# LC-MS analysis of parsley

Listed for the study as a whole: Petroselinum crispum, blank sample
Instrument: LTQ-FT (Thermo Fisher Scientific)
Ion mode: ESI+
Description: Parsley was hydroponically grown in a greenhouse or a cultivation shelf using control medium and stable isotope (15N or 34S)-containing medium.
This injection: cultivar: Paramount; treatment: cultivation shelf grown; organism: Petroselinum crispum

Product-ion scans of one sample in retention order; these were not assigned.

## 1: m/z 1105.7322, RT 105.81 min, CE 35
1078.897 <100>.

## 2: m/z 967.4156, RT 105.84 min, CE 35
784.933 <20> 894.576 <20> 895.458 <37> 906.406 <100> 917.581 <13> 921.796 <16> 923.514 <94> 936.579 <24> 945.129 <28> 952.864 <18>.

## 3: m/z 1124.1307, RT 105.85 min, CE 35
991.959 <100> 1078.501 <49> 1108.819 <98>.

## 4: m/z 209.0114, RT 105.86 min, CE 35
180.949 <5> 191.021 <100> 193.026 <19>.

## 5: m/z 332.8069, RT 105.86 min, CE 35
273.052 <5> 288.846 <100> 290.027 <5> 292.063 <6> 304.302 <8> 305.022 <30> 314.221 <8> 315.009 <12> 315.845 <6> 324.689 <7>.

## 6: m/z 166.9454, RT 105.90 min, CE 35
148.822 <100> 150.917 <20>.

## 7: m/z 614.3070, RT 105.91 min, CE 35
508.922 <22> 541.810 <25> 585.978 <15> 586.582 <31> 591.855 <34> 595.606 <37> 596.492 <18> 597.348 <14> 599.025 <51> 601.326 <100>.

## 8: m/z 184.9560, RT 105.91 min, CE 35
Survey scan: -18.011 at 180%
129.173 <7> 140.980 <22> 143.135 <38> 144.093 <5> 154.894 <8> 155.967 <17> 157.001 <49> 166.997 <100> 169.014 <26> 170.181 <12>.

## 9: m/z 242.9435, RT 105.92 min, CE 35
144.994 <3> 175.166 <4> 185.149 <3> 186.066 <3> 201.872 <5> 204.963 <4> 212.814 <2> 215.138 <12> 224.934 <100> 227.176 <6>.

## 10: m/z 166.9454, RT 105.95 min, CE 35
148.860 <100> 150.916 <21>.

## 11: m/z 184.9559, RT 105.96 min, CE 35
120.872 <13> 167.054 <100> 169.215 <16>.
